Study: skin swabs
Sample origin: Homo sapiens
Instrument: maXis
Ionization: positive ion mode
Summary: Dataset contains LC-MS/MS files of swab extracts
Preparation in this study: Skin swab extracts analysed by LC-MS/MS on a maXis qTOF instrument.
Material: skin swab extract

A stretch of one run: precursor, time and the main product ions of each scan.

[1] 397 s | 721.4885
89.0608 4
131.0707 4
133.0899 13
177.1098 12
221.1396 4
228.1209 11
247.1454 5
261.2121 8
305.2490 5
309.1891 5
391.1169 4
552.9235 6
581.3181 4
609.3168 5
614.3743 4
677.4581 5
678.4567 7
718.5016 42
718.5634 9
719.4941 100
719.9318 5

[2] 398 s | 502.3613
89.0593 36
104.0422 23
121.0649 15
131.0680 19
133.0827 14
147.1052 15
153.1022 17
164.9190 14
177.1127 24
186.1473 19
223.9717 15
258.0481 26
294.2150 19
318.1670 18
359.2046 89
360.2185 20
363.2468 19
379.1530 20
386.0959 15
397.1703 17
397.2815 20
401.1823 18
407.2124 15
421.3593 18
433.1976 17
434.1893 20
438.1926 38
441.3318 17
459.2761 15
485.3420 100
486.3501 25
488.3608 18
491.3035 13
499.3378 28
500.3485 42
502.3660 83

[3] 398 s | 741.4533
133.0789 49
170.0902 28
185.1639 27
191.1261 58
199.0914 30
229.2072 42
244.1266 29
244.1678 39
254.1423 29
255.2304 27
256.1982 37
259.1126 28
279.0837 35
301.1626 30
345.2960 64
347.1616 40
355.2906 28
375.2530 100
391.2042 31
401.1425 28
426.2045 46
433.1950 50
497.3549 42
507.2806 33
601.3088 44
602.3412 29
641.3417 33
642.3451 48
668.4460 35
674.4821 29
703.8324 45
707.4674 39
737.4995 39
737.5452 37
737.9673 57
738.5278 60

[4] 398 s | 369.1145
87.0427 4
183.0731 5
210.0731 5
251.0478 5
306.9802 4
324.3259 5
327.0785 100
328.0800 18
329.0820 7
351.2416 5
352.2711 6
367.2558 4

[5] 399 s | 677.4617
89.0581 10
103.0840 10
121.0642 9
133.0855 21
165.0681 16
177.1123 17
178.1160 11
234.1635 14
261.2260 12
269.2466 8
305.2511 15
306.2555 8
309.1835 11
310.1892 10
331.2586 9
353.1775 15
362.1980 8
374.1828 10
376.2673 10
393.2220 12
402.2498 10
441.2726 10
468.3112 12
494.9554 8
498.7679 10
561.6208 8
601.2907 11
601.3416 13
621.4402 8
639.2131 12
648.2770 8
662.4536 13
674.5067 15
674.7360 13
675.3905 19
675.4680 100

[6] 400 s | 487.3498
86.0646 63
87.0457 95
99.1200 84
116.9843 47
143.1143 99
147.1051 69
150.0239 51
152.0474 59
177.1075 100
185.1169 51
185.1902 98
191.1132 65
215.2030 43
219.0655 44
254.2873 46
265.1774 48
272.1950 57
290.1623 46
301.1751 54
317.2043 46
359.2018 44
365.2262 68
380.1361 46
381.2457 53
387.9622 59
391.3386 47
404.1625 43
407.3385 91
409.2179 44
424.1562 45
437.1755 43
442.3380 43
449.3112 52
469.3635 48
470.3621 47
485.2346 66

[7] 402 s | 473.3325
87.0556 26
89.0620 16
99.0783 15
109.1008 14
117.0950 35
121.0615 18
125.0907 21
146.1122 18
157.1211 15
159.1193 21
163.1484 26
175.1340 25
177.1593 18
187.1478 25
189.0397 16
189.1677 18
235.1554 15
240.2318 19
265.1825 25
270.1471 16
282.2752 36
305.2481 28
313.1859 18
315.1852 14
335.2608 16
351.2780 24
371.2486 15
372.2233 20
394.2967 14
395.2957 38
406.3516 20
411.1538 25
453.3345 28
455.3141 100
456.3268 40
471.3461 26

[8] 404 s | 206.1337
102.0548 100
164.1429 46
165.1139 57
170.1105 56
188.1232 94
196.0722 26

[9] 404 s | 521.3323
103.0352 22
113.0543 15
133.0916 23
147.1077 13
176.1190 13
177.1085 11
193.1488 11
195.0103 10
209.1578 11
219.0620 11
230.2151 12
233.0777 10
239.1531 9
250.2015 11
270.3170 23
282.2183 10
282.2748 22
292.2574 10
294.2085 10
298.3459 13
368.1567 12
395.9823 10
417.2345 9
418.7421 11
433.1496 9
440.4077 10
443.3293 62
452.2534 9
479.3475 13
481.3156 10
484.2779 11
499.0664 11
502.3701 9
514.2808 11
519.2902 15
519.3297 100

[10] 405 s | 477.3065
89.0581 23
101.0552 19
117.0894 19
127.1504 18
130.0845 24
138.0499 21
145.1247 24
157.9730 20
176.1515 26
177.1087 24
183.1753 21
187.0322 27
189.0083 27
192.1333 21
204.0703 29
222.1613 23
229.2157 23
234.1508 25
287.7084 30
316.1842 19
346.0515 18
359.2985 28
372.2266 28
378.1515 26
378.2036 20
395.1413 39
411.2869 25
415.0384 20
419.2599 26
436.1602 33
446.3398 21
453.9442 24
465.2565 21
474.2968 32
475.3025 100
475.7962 60

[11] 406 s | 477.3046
102.0683 18
105.0309 10
117.0905 17
133.0856 20
173.1368 8
175.1466 7
177.1206 9
178.0251 10
179.1111 14
187.0260 12
189.0387 8
213.9660 6
215.0917 8
217.0575 7
230.0898 10
243.1850 12
245.8617 6
269.8727 8
273.2523 8
283.2850 12
309.1933 7
328.2089 13
338.0461 8
359.2968 10
395.1900 6
399.3005 16
405.2163 8
425.2997 9
434.1402 7
439.3612 8
475.3069 100

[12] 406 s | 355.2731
99.9865 25
100.0663 36
111.0601 50
127.0912 9
129.0422 25
151.1163 8
201.1661 21
203.0579 27
229.1148 35
244.8580 36
313.2925 15
331.2997 100
331.3743 9
332.2957 56
333.3063 50
336.3102 26
353.2367 7
353.2916 37

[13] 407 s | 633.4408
89.0605 26
134.0728 22
147.0841 22
147.1055 19
175.1022 29
177.1113 50
206.0372 26
243.1297 24
256.1041 19
261.2202 36
297.1689 17
301.0822 22
321.1192 23
326.2197 34
337.2199 21
345.0284 20
353.1792 21
372.2046 19
377.2652 24
399.2697 18
425.2510 20
427.2584 18
468.3448 30
491.2939 21
492.2865 20
496.7949 22
503.2838 27
535.3135 21
543.7437 29
557.3763 22
582.2915 22
611.3545 25
623.8747 22
630.4549 28
631.3369 49
631.4329 100

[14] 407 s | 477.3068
89.0586 7
118.1185 9
130.1309 9
135.1136 8
175.1496 8
177.1619 7
187.1529 7
191.1387 7
205.1615 10
206.1640 7
209.9660 10
221.1316 10
242.2017 8
266.1675 8
283.1323 9
285.1897 8
297.2579 8
299.2450 11
313.1873 7
332.1915 12
337.1583 15
347.1700 7
359.2772 17
360.2968 8
361.3206 9
362.2374 10
394.1315 7
397.3390 8
399.3030 7
416.7071 9
434.3438 8
441.3701 7
475.3064 100

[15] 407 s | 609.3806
87.0492 21
89.0600 22
99.0465 21
145.1185 42
177.1101 16
185.1931 18
227.1989 17
229.2144 38
230.2217 22
262.2204 20
271.0055 19
273.2449 19
278.1028 18
281.1373 22
287.2547 19
300.1987 19
309.2054 19
369.1693 26
375.2018 24
385.2670 24
447.2944 18
453.2883 22
480.3289 17
487.3758 17
509.2695 17
509.4155 20
517.3213 19
531.3832 72
531.4943 24
533.2678 34
601.8439 21
606.3888 24
606.4468 49
606.8962 100
607.3260 18
607.4595 19

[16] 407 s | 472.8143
87.0798 16
89.0624 29
117.0734 14
133.0886 60
147.1097 13
177.1124 15
217.1022 16
219.1503 12
235.0743 15
244.1147 17
255.2314 11
265.1670 12
266.2032 16
275.2360 12
347.1964 14
355.2697 17
356.2625 10
359.1698 24
362.2374 19
371.2405 22
373.2160 100
373.7192 65
383.1679 18
397.2344 14
397.3099 12
419.3203 11
421.3045 12
433.2656 11
437.3326 18
439.3481 12
455.3453 28
456.3390 20
457.3775 12
471.2917 19
472.8208 28

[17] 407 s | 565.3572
105.0695 20
125.1243 16
131.0732 18
131.0968 14
145.1233 16
147.0970 17
171.0643 14
171.1695 14
171.1844 15
173.1241 14
185.1486 15
189.0436 14
189.1378 14
200.0934 16
205.1437 14
208.1340 22
229.2153 32
235.1622 18
243.2249 15
249.1784 14
250.1685 16
259.2268 22
287.2574 31
363.1692 16
383.2924 19
433.3492 16
465.2425 67
466.2507 14
482.4160 19
483.3961 22
485.6819 16
487.3603 56
518.7250 15
549.7972 16
562.3647 75
562.8697 100

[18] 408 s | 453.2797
89.0620 47
91.0672 13
113.1320 16
124.1232 21
133.0844 34
145.1169 13
163.1465 17
177.1129 47
188.1060 20
193.0943 12
208.1294 16
221.1425 13
228.1304 12
229.1955 13
255.2295 28
261.1819 15
265.1538 13
273.2454 12
279.6989 12
284.1765 14
289.1710 22
305.2456 12
345.2264 12
351.2004 100
351.7072 28
352.1998 15
352.7048 14
362.2241 13
373.8794 13
394.0309 13
395.9776 12
413.0470 15
431.2622 15
437.2440 17

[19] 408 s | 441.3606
89.0566 57
90.0609 30
95.0533 19
95.0855 34
109.0992 30
123.0774 36
133.0870 100
159.1161 26
175.1512 40
188.0897 23
203.1756 29
207.1371 19
215.1795 18
235.2123 22
243.2110 20
249.1680 21
271.2396 23
287.7097 23
295.2511 20
310.8245 27
313.2568 18
318.2034 28
321.2633 21
323.1454 21
343.2248 22
351.7002 33
378.6902 30
385.3036 18
413.2932 24
420.9674 21
423.3173 22
423.3667 49
424.2949 20
424.3766 19
439.2683 19
439.3000 18

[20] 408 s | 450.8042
87.0501 31
89.0622 24
124.0827 33
132.0722 28
133.0859 100
142.1649 26
177.1111 71
182.0730 39
188.1000 43
189.0400 33
211.2099 30
218.8721 24
227.1545 30
291.0919 34
311.2560 17
321.2218 17
327.2013 28
332.1743 20
351.1955 80
351.7069 33
352.2032 33
352.7068 34
359.1892 49
371.3005 21
375.0396 34
384.1205 26
393.2214 18
400.0207 30
416.1899 22
433.2213 22
435.2405 19
448.2613 26

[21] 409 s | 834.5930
87.0356 22
89.0594 68
103.0391 16
133.0886 100
177.1122 48
178.1163 20
183.2079 21
191.1301 14
221.1334 24
227.1330 19
234.8332 18
247.2007 18
281.1044 15
305.2402 22
307.1103 15
329.1998 19
364.2847 18
476.0466 14
507.3094 13
508.2922 19
538.2728 14
555.2964 20
610.3428 16
624.9120 21
635.3738 44
636.4296 14
695.0508 20
713.4620 26
778.4239 17
798.1945 19
817.3369 17
818.7100 26
819.5671 16
831.4992 26
832.4433 16
832.6127 24

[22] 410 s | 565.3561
147.1046 43
177.1506 27
185.1930 65
189.0460 29
191.0726 41
205.1422 85
229.2352 35
230.2253 22
237.0824 37
253.2078 18
259.2240 24
263.1915 18
273.2467 25
287.2677 37
293.1274 35
302.1743 29
310.1234 22
325.2219 31
326.8284 20
363.2476 27
374.1944 28
378.3226 22
425.1981 30
469.3343 27
488.3539 37
523.4202 31
527.2125 27
562.3618 83
562.8683 100
563.2416 31
563.3538 77

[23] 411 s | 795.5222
99.0446 12
193.0500 19
202.0350 12
207.0520 23
227.1976 17
255.2343 12
279.1578 13
339.1367 16
347.2016 12
349.1591 13
393.2809 18
418.8244 16
419.2265 17
423.0572 12
451.1213 13
461.2866 14
481.2748 14
481.3877 16
497.3531 23
547.3267 14
591.4414 18
614.3269 15
638.2307 15
653.3350 14
677.3340 19
682.3980 16
695.2330 15
757.1767 14
779.2784 14
791.1216 12
791.5847 34
792.5435 24
792.5945 17
792.8427 18
793.5240 100
793.5824 24

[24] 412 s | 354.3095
101.0434 22
113.0778 36
141.1087 11
147.0836 14
149.0973 9
199.1847 14
216.9167 8
237.2192 9
241.2183 8
245.2343 14
251.2746 16
263.2364 14
296.0107 10
311.2771 11
312.0683 6
313.2808 26
331.1252 13
331.3030 100
331.3448 12
332.3036 25
352.3482 13

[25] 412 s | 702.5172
83.0580 6
89.0603 14
131.0685 7
133.0011 6
133.0851 100
134.0881 8
175.0929 7
177.1133 77
184.0730 6
221.1401 6
241.1517 8
258.9345 7
265.1635 16
290.0199 6
308.0294 7
371.1021 6
397.2463 16
425.2085 6
446.2619 10
447.2505 5
465.7424 7
503.3032 83
504.3074 12
505.3102 6
529.3857 7
568.8433 9
577.9282 8
586.3386 6
619.4434 9
641.7970 6
642.5168 6
685.5092 5
699.3826 10
699.4338 5
700.4379 6
700.5190 7

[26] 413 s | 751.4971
103.0689 32
127.1483 19
133.0916 30
183.1252 18
190.1501 21
191.1228 23
227.1991 17
237.0633 20
263.1830 20
283.2657 30
349.1461 23
361.1908 22
362.0241 28
429.2548 20
475.2856 27
487.2815 24
523.1714 17
545.2011 19
558.3879 18
587.3815 22
600.3111 38
608.4590 19
620.4432 21
657.4053 25
690.9297 20
693.4984 17
721.0082 19
742.5089 19
744.3735 19
745.4129 19
747.4838 21
747.5744 38
748.5601 23
749.4018 18
749.4574 28
749.5058 100

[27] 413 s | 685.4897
89.0613 8
131.0732 5
133.0834 18
134.0919 7
161.0930 6
177.1124 17
185.1575 4
205.1562 5
221.1147 6
221.1388 6
227.2039 5
243.1361 8
263.0173 5
265.1647 9
283.1896 4
284.1826 5
297.2386 6
327.2014 6
380.8905 5
414.0464 5
450.2614 7
459.2750 5
479.2484 7
480.1579 6
482.3026 5
503.3063 100
504.3087 17
505.3043 6
620.1230 6
633.3882 6
642.2512 5
644.0923 5
646.3615 6
667.5568 6
682.4188 10
683.4141 5

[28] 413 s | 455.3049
87.0468 31
105.0690 32
133.1010 27
151.0745 63
159.1019 29
163.1134 46
173.1270 31
175.1592 33
181.1185 39
187.1463 52
199.0907 29
199.9725 29
203.1420 44
203.1817 27
205.0007 33
205.1220 27
217.2001 35
219.1402 51
234.1964 28
235.1864 29
244.2128 27
247.1805 29
256.0014 30
271.2405 30
297.2181 31
403.3293 33
409.3082 100
415.3181 40
419.3284 32
421.3012 32
423.3307 29
437.4071 28
438.3470 56
439.3513 72
452.9877 36
453.7859 28

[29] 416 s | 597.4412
89.0579 35
133.0848 34
139.0452 11
145.1235 16
157.1281 11
165.1323 12
175.1330 14
177.1124 48
205.1407 9
227.1976 20
229.2411 11
237.8906 9
274.1725 14
281.0989 11
297.1779 11
305.1606 9
309.1903 11
312.2249 10
315.2231 9
341.0913 9
344.1696 12
353.2132 9
385.0886 12
415.2556 100
416.2584 16
421.2029 10
460.3864 10
534.8266 11
539.3047 10
545.1202 9
562.2765 10
564.3459 9
577.3527 12
578.4745 17
595.3363 11
595.8984 12

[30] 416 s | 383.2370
107.0700 100
107.0929 10
108.0752 9
111.0372 11
113.1311 8
157.0852 11
165.0513 7
187.0271 28
190.0477 9
219.1398 5
251.1481 6
303.2896 18
326.2315 10
327.0793 7
346.2161 8
347.3061 7
367.1995 7
381.3286 33
